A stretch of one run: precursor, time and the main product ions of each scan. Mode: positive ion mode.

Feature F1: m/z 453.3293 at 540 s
123.020 (9), 187.017 (59), 189.874 (9), 198.841 (17), 236.183 (9), 261.138 (9), 271.096 (10), 277.201 (8), 284.809 (11), 287.038 (9), 304.085 (9), 365.153 (10), 434.343 (12), 451.193 (11), 451.221 (22), 451.263 (10), 451.306 (11), 453.328 (100)

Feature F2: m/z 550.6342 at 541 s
119.058 (12), 120.963 (20), 123.054 (12), 125.067 (14), 138.041 (15), 225.090 (16), 265.245 (13), 278.280 (15), 298.333 (100), 299.333 (30), 337.092 (13), 384.130 (22), 434.923 (16), 456.946 (13), 497.242 (14), 533.447 (17), 547.429 (15), 548.361 (15)

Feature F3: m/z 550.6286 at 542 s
111.092 (1), 123.056 (1), 130.075 (1), 197.058 (1), 216.902 (1), 270.991 (1), 295.144 (2), 298.336 (12), 391.279 (1), 449.192 (1), 464.835 (2), 477.197 (1), 508.988 (1), 513.371 (1), 530.373 (1), 548.053 (2), 548.285 (2), 550.627 (100)

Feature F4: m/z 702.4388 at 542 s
158.944 (20), 166.106 (15), 188.059 (15), 228.122 (15), 234.164 (16), 283.105 (16), 287.186 (15), 341.274 (15), 357.128 (16), 361.940 (16), 371.086 (26), 375.977 (21), 415.302 (15), 417.270 (15), 681.485 (18), 690.968 (15), 699.333 (16), 702.434 (100)

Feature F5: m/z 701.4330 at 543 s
108.056 (4), 234.924 (4), 265.259 (5), 293.858 (4), 314.249 (4), 323.147 (4), 325.151 (4), 354.152 (5), 368.816 (4), 470.307 (5), 639.600 (6), 680.668 (4), 698.383 (6), 699.345 (6), 699.467 (6), 699.544 (6), 699.683 (6), 701.437 (100)

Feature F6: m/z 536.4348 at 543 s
80.915 (16), 119.058 (12), 123.092 (21), 179.046 (13), 229.127 (13), 266.185 (13), 271.107 (21), 284.808 (14), 291.146 (13), 339.142 (15), 433.211 (16), 443.356 (13), 444.380 (29), 445.377 (20), 515.268 (13), 533.398 (19), 534.497 (18), 536.434 (100)

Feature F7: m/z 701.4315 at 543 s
175.124 (6), 191.005 (5), 196.052 (4), 243.141 (4), 282.263 (5), 314.975 (4), 393.148 (4), 411.155 (7), 419.178 (4), 428.274 (5), 505.910 (4), 640.487 (4), 660.498 (7), 686.981 (4), 699.508 (7), 699.589 (11), 699.658 (7), 701.430 (100)

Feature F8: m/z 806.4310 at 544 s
87.013 (25), 149.112 (11), 162.886 (23), 190.883 (40), 191.891 (12), 341.160 (12), 637.517 (100), 638.525 (33), 739.992 (14), 802.889 (62), 803.222 (66), 803.478 (23), 803.554 (48), 803.880 (14), 803.916 (13), 804.219 (29), 804.547 (20), 804.888 (14)

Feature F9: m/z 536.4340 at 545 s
119.064 (13), 123.090 (15), 145.077 (15), 187.137 (13), 195.081 (11), 208.868 (16), 251.069 (14), 255.098 (19), 279.109 (13), 346.262 (12), 350.158 (11), 444.376 (31), 445.377 (11), 477.451 (11), 533.261 (14), 533.325 (14), 533.551 (16), 536.434 (100)

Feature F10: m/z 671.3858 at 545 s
159.012 (12), 172.013 (12), 181.063 (30), 202.087 (13), 203.157 (12), 237.099 (17), 265.261 (16), 266.097 (12), 277.041 (13), 283.231 (14), 302.171 (14), 318.263 (13), 329.157 (21), 415.302 (12), 668.626 (32), 669.297 (14), 669.356 (16), 671.389 (100)

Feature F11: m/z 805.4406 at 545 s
123.017 (16), 190.885 (20), 273.170 (17), 427.225 (22), 466.297 (20), 574.374 (18), 603.412 (25), 637.519 (65), 638.522 (43), 679.596 (20), 682.573 (16), 801.590 (22), 802.891 (93), 803.223 (100), 803.465 (26), 803.564 (63), 803.673 (28), 803.884 (34)

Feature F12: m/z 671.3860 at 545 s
108.058 (7), 185.061 (4), 207.078 (4), 215.144 (4), 279.138 (7), 315.138 (4), 345.149 (6), 367.168 (7), 368.142 (4), 375.238 (4), 406.955 (4), 415.322 (5), 650.676 (5), 668.623 (9), 668.669 (14), 669.346 (4), 669.656 (8), 671.386 (100)

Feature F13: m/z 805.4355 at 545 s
162.883 (38), 190.883 (55), 237.093 (15), 330.145 (15), 412.384 (14), 494.651 (15), 637.510 (46), 638.510 (40), 685.506 (17), 761.526 (23), 795.811 (17), 802.661 (15), 802.744 (14), 802.887 (99), 803.224 (100), 803.432 (17), 803.566 (36), 803.893 (19)

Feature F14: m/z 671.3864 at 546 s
124.057 (4), 140.081 (4), 254.175 (4), 264.252 (5), 282.271 (5), 300.284 (5), 343.327 (5), 366.344 (5), 413.231 (4), 415.060 (4), 491.069 (4), 532.011 (4), 613.520 (4), 668.661 (7), 669.247 (4), 669.598 (7), 669.654 (11), 671.381 (100)

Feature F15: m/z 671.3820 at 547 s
169.059 (6), 221.098 (4), 223.867 (5), 229.099 (5), 250.128 (4), 311.137 (5), 339.145 (6), 366.342 (7), 385.181 (7), 490.214 (5), 499.478 (5), 655.537 (5), 668.616 (7), 668.655 (7), 669.311 (7), 669.366 (6), 669.662 (8), 671.388 (100)

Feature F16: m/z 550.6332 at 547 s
80.922 (2), 95.061 (2), 107.939 (3), 195.095 (2), 199.042 (2), 224.054 (2), 268.286 (2), 295.175 (2), 298.329 (6), 299.335 (2), 344.773 (3), 354.966 (2), 365.232 (2), 375.152 (2), 462.321 (2), 547.548 (2), 548.558 (4), 550.625 (100)

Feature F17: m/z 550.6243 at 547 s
121.076 (2), 132.964 (2), 135.056 (1), 183.050 (2), 191.124 (2), 225.102 (2), 268.287 (3), 290.094 (2), 298.333 (8), 307.146 (2), 324.149 (2), 350.808 (2), 385.172 (1), 399.146 (2), 465.227 (2), 547.417 (2), 548.557 (2), 550.626 (100)

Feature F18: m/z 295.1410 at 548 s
90.946 (26), 119.021 (8), 123.017 (10), 156.079 (9), 158.940 (15), 175.058 (8), 176.056 (6), 179.052 (10), 190.031 (7), 221.118 (8), 226.934 (8), 235.115 (21), 237.098 (26), 254.271 (9), 265.179 (8), 293.133 (23), 293.162 (21), 295.140 (100)

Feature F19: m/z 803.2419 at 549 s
132.964 (23), 178.082 (19), 190.884 (23), 253.090 (26), 293.861 (23), 351.145 (22), 359.229 (19), 481.850 (20), 524.333 (25), 531.355 (28), 591.982 (21), 637.506 (100), 638.532 (83), 639.529 (24), 771.730 (22), 801.308 (37), 801.420 (25), 801.530 (20)

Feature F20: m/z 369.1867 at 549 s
95.020 (25), 99.033 (24), 123.018 (60), 123.090 (29), 170.043 (23), 179.048 (44), 181.073 (25), 237.095 (25), 283.104 (38), 285.005 (23), 297.123 (28), 298.117 (26), 309.157 (41), 311.136 (36), 324.789 (26), 352.966 (25), 367.163 (100), 367.219 (57)

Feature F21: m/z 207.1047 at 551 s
80.915 (5), 107.031 (7), 123.051 (7), 124.062 (18), 125.065 (6), 131.021 (6), 148.065 (31), 165.093 (79), 166.084 (22), 167.082 (7), 167.102 (4), 205.011 (8), 207.105 (100)

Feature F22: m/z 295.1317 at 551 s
123.014 (97), 124.052 (39), 125.000 (45), 165.067 (38), 169.067 (38), 170.942 (46), 175.202 (46), 179.047 (38), 180.049 (57), 181.062 (55), 195.078 (76), 209.059 (41), 228.008 (41), 235.082 (42), 235.118 (83), 237.096 (100), 293.124 (86), 293.159 (43)

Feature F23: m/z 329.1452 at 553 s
90.949 (19), 106.049 (11), 114.109 (11), 123.015 (11), 137.034 (30), 138.042 (15), 185.020 (10), 197.059 (24), 207.099 (11), 251.162 (13), 255.107 (22), 258.207 (10), 270.075 (11), 285.119 (10), 327.082 (17), 327.132 (31), 327.234 (14), 329.145 (100)

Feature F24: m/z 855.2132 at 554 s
175.114 (13), 195.081 (18), 209.057 (11), 280.083 (12), 371.085 (15), 438.288 (20), 516.231 (16), 555.294 (17), 816.799 (13), 839.716 (14), 851.516 (18), 851.575 (31), 851.928 (20), 852.240 (17), 852.697 (28), 852.923 (12), 853.068 (29), 855.204 (100)

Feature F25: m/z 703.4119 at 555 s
80.918 (20), 137.033 (14), 289.124 (12), 327.076 (13), 374.307 (15), 425.228 (13), 484.232 (18), 533.252 (15), 614.523 (12), 647.352 (16), 655.354 (14), 671.387 (100), 672.382 (21), 673.431 (12), 700.615 (18), 701.428 (21), 701.566 (19), 703.414 (84)

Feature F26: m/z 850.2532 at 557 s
223.047 (47), 236.161 (25), 266.983 (32), 281.039 (23), 281.120 (26), 284.995 (29), 299.049 (23), 341.010 (47), 355.063 (82), 357.059 (100), 371.093 (71), 372.093 (40), 429.081 (34), 445.116 (39), 446.115 (29), 684.649 (37), 847.566 (21), 847.605 (25)

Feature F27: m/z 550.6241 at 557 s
103.010 (2), 197.055 (3), 215.013 (2), 236.088 (2), 269.133 (1), 293.154 (2), 298.334 (6), 299.337 (4), 300.339 (2), 309.145 (1), 406.336 (1), 415.242 (1), 485.878 (2), 489.352 (2), 510.981 (1), 512.992 (2), 548.548 (1), 550.627 (100)

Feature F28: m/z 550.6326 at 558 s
80.917 (2), 123.016 (3), 137.033 (2), 179.052 (2), 221.095 (2), 274.279 (2), 296.319 (2), 298.338 (11), 299.336 (2), 301.142 (2), 305.206 (2), 371.093 (2), 385.175 (1), 524.506 (1), 547.338 (2), 548.525 (2), 548.570 (2), 550.627 (100)

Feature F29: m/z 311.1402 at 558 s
80.922 (12), 82.912 (26), 86.037 (10), 121.038 (12), 123.017 (30), 155.155 (12), 181.064 (16), 224.189 (15), 237.095 (25), 251.109 (11), 253.127 (14), 275.260 (22), 293.271 (16), 295.087 (10), 309.119 (33), 309.155 (29), 309.194 (25), 311.136 (100)

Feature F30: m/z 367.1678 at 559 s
82.912 (11), 107.058 (11), 123.016 (22), 137.034 (15), 164.061 (10), 168.966 (10), 179.047 (17), 183.046 (14), 193.070 (13), 197.063 (12), 217.103 (11), 249.097 (12), 305.162 (12), 311.116 (17), 330.172 (10), 365.147 (27), 365.185 (66), 367.163 (100)

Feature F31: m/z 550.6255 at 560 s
180.814 (1), 184.872 (2), 197.169 (1), 249.095 (1), 271.105 (1), 298.335 (9), 299.344 (3), 394.164 (1), 410.198 (1), 425.171 (1), 527.840 (2), 530.279 (1), 547.548 (1), 548.279 (1), 548.377 (1), 548.579 (1), 548.621 (2), 550.627 (100)

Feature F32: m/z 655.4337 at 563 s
80.915 (5), 138.036 (5), 142.879 (4), 308.247 (9), 316.194 (4), 316.846 (5), 318.939 (4), 399.295 (4), 417.238 (5), 425.163 (5), 443.296 (5), 445.260 (12), 460.287 (18), 461.297 (6), 469.824 (4), 574.091 (5), 653.316 (13), 655.438 (100)

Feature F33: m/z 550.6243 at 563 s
123.016 (2), 136.037 (2), 155.091 (2), 166.148 (2), 181.067 (2), 234.058 (2), 251.112 (2), 263.105 (2), 289.097 (2), 298.335 (9), 299.344 (3), 307.186 (2), 514.515 (2), 546.609 (2), 547.550 (2), 548.520 (3), 548.611 (3), 550.627 (100)

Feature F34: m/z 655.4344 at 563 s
106.027 (3), 123.013 (3), 127.982 (2), 133.074 (2), 217.061 (2), 251.219 (4), 332.998 (2), 417.231 (3), 445.266 (26), 446.269 (10), 447.268 (3), 460.290 (23), 460.522 (2), 461.294 (7), 495.253 (3), 625.435 (2), 653.374 (3), 655.435 (100)

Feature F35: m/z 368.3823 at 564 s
106.982 (5), 120.062 (6), 123.017 (7), 137.033 (14), 141.069 (6), 179.044 (9), 197.059 (7), 203.020 (8), 209.063 (7), 237.101 (5), 254.235 (6), 255.108 (5), 285.121 (5), 309.122 (7), 311.073 (5), 311.135 (9), 366.362 (12), 368.382 (100)

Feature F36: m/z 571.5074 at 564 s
124.060 (12), 153.002 (10), 158.086 (10), 174.044 (9), 251.107 (12), 268.115 (10), 285.288 (10), 318.304 (10), 329.163 (10), 330.149 (11), 406.045 (9), 409.164 (11), 440.032 (9), 516.252 (10), 568.541 (13), 569.316 (21), 569.469 (10), 571.508 (100)

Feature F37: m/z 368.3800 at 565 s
82.914 (6), 121.038 (10), 123.016 (6), 126.000 (7), 137.036 (8), 179.089 (6), 181.067 (6), 184.045 (5), 195.085 (7), 206.875 (6), 210.065 (9), 237.095 (8), 253.087 (9), 301.108 (8), 309.157 (6), 355.067 (6), 366.367 (17), 368.379 (100)

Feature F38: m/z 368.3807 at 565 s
80.915 (15), 102.069 (8), 121.042 (6), 123.019 (16), 124.997 (8), 147.978 (6), 158.943 (8), 165.031 (9), 181.063 (12), 189.033 (6), 193.063 (8), 237.099 (30), 251.142 (7), 253.091 (7), 309.151 (7), 339.134 (6), 366.363 (15), 368.382 (100)

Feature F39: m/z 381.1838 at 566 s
121.035 (23), 155.062 (12), 163.053 (11), 179.081 (17), 181.028 (15), 193.065 (32), 235.082 (27), 277.126 (19), 287.185 (11), 310.824 (13), 319.225 (14), 321.159 (15), 323.134 (15), 334.889 (15), 379.174 (18), 379.200 (28), 379.236 (28), 381.185 (100)

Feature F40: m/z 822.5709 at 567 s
101.067 (24), 123.053 (14), 217.176 (17), 287.093 (15), 323.137 (15), 367.163 (18), 419.262 (15), 477.286 (20), 818.536 (17), 818.732 (18), 819.308 (17), 819.546 (21), 819.843 (16), 820.058 (33), 820.300 (20), 820.538 (33), 821.057 (16), 822.570 (100)

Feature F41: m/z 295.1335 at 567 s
90.946 (54), 109.080 (46), 123.016 (29), 123.055 (86), 137.029 (31), 158.940 (74), 161.109 (34), 180.049 (52), 195.079 (62), 226.929 (51), 235.114 (95), 237.093 (54), 249.093 (28), 263.105 (42), 293.045 (28), 293.121 (100), 293.155 (83), 293.191 (35)

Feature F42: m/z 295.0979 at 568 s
90.946 (29), 123.019 (76), 133.003 (18), 158.941 (54), 165.030 (19), 170.869 (19), 177.066 (29), 179.054 (18), 181.066 (19), 197.061 (20), 207.081 (18), 226.931 (30), 237.097 (100), 254.171 (22), 293.122 (46), 293.160 (65), 293.189 (46), 293.215 (22)

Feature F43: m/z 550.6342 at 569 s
90.946 (1), 151.062 (2), 191.017 (1), 222.030 (1), 259.074 (2), 277.125 (2), 294.296 (1), 298.336 (10), 299.343 (2), 327.091 (2), 479.199 (1), 489.243 (1), 547.281 (1), 547.335 (2), 547.387 (2), 548.313 (1), 548.580 (2), 550.628 (100)

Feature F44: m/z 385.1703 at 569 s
80.922 (13), 121.038 (14), 123.017 (24), 131.044 (14), 134.980 (19), 137.030 (17), 155.045 (13), 175.015 (20), 177.067 (15), 184.868 (13), 196.048 (13), 282.275 (13), 316.169 (15), 323.207 (15), 329.150 (14), 383.164 (59), 383.266 (22), 385.176 (100)

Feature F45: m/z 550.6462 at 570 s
107.938 (23), 123.014 (16), 153.033 (27), 181.062 (21), 209.063 (20), 216.906 (20), 298.336 (100), 299.339 (30), 309.110 (22), 323.142 (19), 379.114 (17), 411.004 (16), 494.965 (18), 547.403 (29), 547.520 (18), 547.586 (21), 548.424 (17), 548.546 (36)

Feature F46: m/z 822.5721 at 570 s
164.060 (10), 237.095 (9), 403.237 (9), 404.204 (11), 451.376 (9), 566.416 (10), 786.546 (9), 798.924 (11), 818.200 (10), 819.545 (19), 820.057 (20), 820.293 (25), 820.552 (19), 820.736 (12), 820.799 (14), 820.871 (14), 821.051 (18), 822.568 (100)

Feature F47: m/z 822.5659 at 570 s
99.052 (12), 117.067 (13), 251.114 (18), 341.207 (12), 391.210 (12), 397.318 (10), 475.242 (11), 599.238 (10), 699.426 (11), 700.460 (10), 734.305 (10), 762.025 (14), 819.542 (20), 820.039 (30), 820.332 (12), 820.548 (27), 821.037 (11), 822.567 (100)

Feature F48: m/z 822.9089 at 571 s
181.060 (7), 209.051 (11), 212.085 (10), 327.044 (7), 343.195 (8), 447.303 (7), 483.284 (7), 651.545 (8), 809.920 (8), 819.067 (10), 819.545 (10), 819.810 (17), 820.059 (29), 820.297 (12), 820.556 (19), 820.802 (17), 820.915 (8), 822.904 (100)

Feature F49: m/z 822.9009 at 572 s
132.962 (13), 306.187 (9), 359.209 (10), 395.157 (12), 401.239 (11), 464.296 (9), 496.853 (14), 525.851 (12), 819.548 (31), 819.808 (14), 819.833 (13), 820.063 (41), 820.299 (49), 820.550 (34), 820.805 (17), 820.966 (12), 821.295 (16), 822.899 (100)

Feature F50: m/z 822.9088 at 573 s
244.148 (9), 285.118 (20), 391.131 (12), 453.131 (15), 499.248 (10), 517.154 (10), 603.409 (11), 651.522 (12), 652.529 (11), 751.768 (10), 819.337 (11), 819.740 (13), 820.052 (17), 820.294 (29), 820.553 (16), 820.803 (21), 821.058 (15), 822.905 (100)

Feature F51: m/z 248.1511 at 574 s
80.915 (8), 124.062 (100), 125.063 (10), 206.124 (5)

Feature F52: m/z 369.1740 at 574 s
123.014 (31), 124.017 (17), 139.052 (24), 179.047 (28), 179.087 (20), 181.062 (15), 184.869 (30), 195.078 (16), 223.079 (16), 228.998 (16), 235.080 (14), 295.141 (20), 309.167 (20), 311.137 (19), 347.056 (13), 349.224 (20), 367.162 (100), 367.206 (30)

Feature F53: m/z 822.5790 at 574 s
137.039 (9), 178.984 (8), 237.088 (10), 359.143 (9), 650.521 (10), 652.521 (10), 657.320 (9), 763.103 (10), 796.507 (8), 803.743 (9), 809.550 (10), 818.757 (9), 819.575 (9), 819.808 (22), 820.294 (27), 820.556 (11), 820.810 (22), 822.572 (100)

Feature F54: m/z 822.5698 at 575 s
80.917 (13), 164.925 (10), 253.081 (9), 255.111 (11), 321.228 (11), 338.787 (11), 404.230 (10), 651.528 (16), 670.464 (11), 786.319 (10), 793.341 (12), 819.559 (21), 819.812 (16), 820.041 (20), 820.302 (18), 820.548 (43), 820.810 (30), 822.565 (100)

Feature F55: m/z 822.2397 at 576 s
123.014 (13), 175.111 (18), 181.060 (12), 251.116 (12), 321.084 (11), 366.729 (10), 368.185 (9), 403.156 (10), 475.303 (13), 491.182 (10), 519.246 (15), 685.093 (11), 724.224 (12), 819.567 (11), 819.798 (26), 820.305 (32), 820.555 (36), 822.236 (100)

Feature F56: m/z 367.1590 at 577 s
82.915 (20), 123.016 (36), 137.029 (22), 153.028 (29), 179.046 (27), 183.045 (19), 197.062 (20), 213.152 (15), 237.089 (30), 251.109 (20), 293.121 (16), 307.144 (21), 349.160 (28), 365.140 (22), 365.183 (27), 365.219 (18), 365.249 (17), 367.161 (100)

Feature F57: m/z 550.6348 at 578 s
113.031 (1), 136.969 (1), 153.030 (1), 171.042 (1), 179.052 (2), 179.080 (1), 223.079 (1), 226.933 (1), 298.336 (9), 299.339 (1), 301.020 (1), 381.013 (1), 420.207 (1), 437.109 (1), 547.418 (1), 547.557 (2), 548.578 (1), 550.627 (100)

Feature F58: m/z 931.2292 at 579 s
173.095 (14), 185.870 (24), 209.057 (15), 237.094 (20), 367.156 (14), 394.833 (14), 409.265 (15), 441.207 (17), 589.289 (13), 761.263 (14), 822.892 (14), 831.077 (13), 928.774 (14), 928.981 (19), 929.233 (100), 929.289 (43), 929.647 (20), 931.236 (97)

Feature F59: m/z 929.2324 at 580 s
239.077 (10), 266.988 (12), 283.045 (13), 297.067 (10), 301.047 (8), 301.124 (8), 341.010 (15), 355.062 (16), 356.057 (13), 357.054 (9), 360.020 (10), 371.082 (11), 372.099 (18), 373.090 (13), 375.100 (9), 446.116 (11), 914.602 (8), 929.233 (100)

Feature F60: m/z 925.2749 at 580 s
251.076 (20), 255.110 (20), 281.040 (28), 285.000 (28), 299.049 (25), 341.013 (30), 355.063 (100), 356.061 (22), 357.064 (34), 371.094 (57), 372.092 (24), 373.398 (17), 429.085 (38), 445.127 (25), 447.270 (19), 703.423 (19), 774.413 (20), 925.280 (27)

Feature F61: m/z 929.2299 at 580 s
283.081 (4), 315.185 (4), 341.005 (5), 355.062 (19), 356.060 (9), 359.768 (4), 371.092 (7), 372.096 (9), 391.192 (4), 429.081 (4), 445.118 (5), 446.111 (4), 511.337 (4), 791.516 (4), 878.102 (4), 886.972 (5), 926.268 (6), 929.235 (100)

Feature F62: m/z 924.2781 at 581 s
207.014 (82), 266.982 (41), 281.037 (78), 284.996 (58), 286.006 (47), 341.014 (41), 355.062 (72), 356.064 (35), 357.053 (57), 371.093 (100), 372.096 (41), 377.150 (49), 429.083 (94), 445.116 (78), 447.106 (35), 663.877 (37), 786.108 (37), 786.227 (36)

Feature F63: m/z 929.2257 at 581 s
153.002 (12), 195.071 (12), 207.009 (11), 209.058 (14), 299.048 (15), 325.192 (13), 355.061 (29), 356.061 (17), 372.095 (13), 665.569 (11), 755.163 (32), 763.001 (12), 889.354 (13), 891.044 (12), 913.682 (14), 925.621 (17), 926.495 (12), 929.233 (100)

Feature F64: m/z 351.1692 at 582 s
80.917 (19), 94.011 (17), 123.016 (18), 179.051 (19), 179.084 (13), 192.101 (14), 216.905 (17), 223.075 (36), 224.997 (13), 237.088 (15), 265.121 (18), 283.144 (18), 291.218 (14), 293.126 (24), 349.155 (32), 349.186 (34), 349.226 (17), 351.165 (100)

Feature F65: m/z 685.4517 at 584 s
107.938 (43), 180.051 (62), 197.058 (66), 204.995 (38), 213.101 (36), 216.910 (100), 226.935 (38), 247.140 (42), 279.102 (40), 281.118 (50), 294.131 (39), 337.157 (38), 356.856 (36), 386.366 (36), 449.003 (35), 623.060 (36), 683.309 (46), 683.548 (42)

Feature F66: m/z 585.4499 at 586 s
124.060 (9), 140.052 (10), 164.063 (11), 190.883 (9), 211.090 (9), 247.047 (11), 251.047 (10), 271.112 (9), 273.133 (9), 305.082 (13), 312.105 (14), 323.137 (13), 324.137 (9), 324.180 (8), 400.183 (9), 481.223 (10), 583.275 (14), 585.447 (100)

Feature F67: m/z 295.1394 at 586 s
90.947 (15), 96.995 (6), 101.034 (6), 123.018 (7), 158.942 (15), 164.084 (8), 177.067 (8), 179.088 (10), 180.052 (7), 195.079 (12), 221.092 (9), 226.941 (14), 235.113 (21), 237.092 (30), 263.116 (6), 293.121 (15), 293.202 (8), 295.141 (100)

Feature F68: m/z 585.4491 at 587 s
123.054 (5), 137.036 (4), 144.997 (4), 150.097 (5), 181.070 (5), 249.919 (5), 251.111 (4), 297.059 (4), 297.094 (5), 329.143 (5), 333.160 (4), 338.187 (5), 353.150 (4), 383.269 (4), 452.098 (4), 463.985 (4), 520.987 (5), 585.449 (100)

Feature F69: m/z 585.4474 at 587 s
124.993 (10), 184.865 (10), 191.011 (7), 201.038 (7), 203.012 (7), 214.060 (8), 216.909 (18), 237.093 (10), 238.135 (7), 270.156 (8), 303.082 (8), 305.062 (12), 329.235 (8), 381.184 (10), 541.534 (7), 582.998 (15), 583.291 (9), 585.450 (100)

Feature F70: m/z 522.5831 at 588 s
80.917 (100), 160.986 (64), 183.042 (66), 184.860 (66), 205.034 (62), 210.939 (66), 325.151 (77), 345.177 (67), 349.152 (80), 363.185 (64), 407.190 (69), 460.338 (77), 463.178 (89), 464.199 (72), 480.959 (69), 482.961 (79), 496.992 (74), 520.292 (95)

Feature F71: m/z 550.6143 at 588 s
90.948 (25), 121.073 (20), 177.006 (17), 209.064 (49), 226.939 (22), 279.111 (23), 294.947 (17), 296.318 (23), 298.335 (100), 299.339 (32), 381.183 (36), 413.164 (17), 533.243 (20), 547.261 (39), 547.308 (23), 547.352 (26), 547.383 (26), 547.500 (17)

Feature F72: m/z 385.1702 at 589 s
80.918 (14), 90.947 (17), 139.036 (17), 148.911 (13), 179.045 (17), 193.067 (14), 195.080 (14), 216.904 (19), 223.078 (17), 253.096 (25), 259.913 (12), 271.113 (16), 277.136 (12), 307.082 (12), 383.165 (13), 383.194 (35), 383.266 (30), 385.175 (100)

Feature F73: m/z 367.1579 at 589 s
96.893 (28), 101.033 (25), 137.034 (37), 163.058 (26), 165.030 (25), 179.089 (28), 193.066 (35), 237.091 (59), 251.114 (35), 264.835 (35), 299.996 (36), 305.234 (32), 307.097 (29), 319.252 (28), 327.143 (26), 365.131 (100), 365.180 (71), 365.212 (31)

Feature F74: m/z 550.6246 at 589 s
200.997 (1), 237.101 (1), 253.091 (1), 271.108 (1), 295.323 (1), 296.313 (1), 298.335 (7), 375.203 (1), 379.116 (1), 385.181 (1), 393.830 (1), 537.447 (1), 547.370 (2), 547.558 (2), 548.365 (1), 548.467 (1), 548.607 (2), 550.627 (100)

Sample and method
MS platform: maXis
Sample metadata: run type: blank
Data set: 20200205 FecalKit LCMS Evaluation
MassIVE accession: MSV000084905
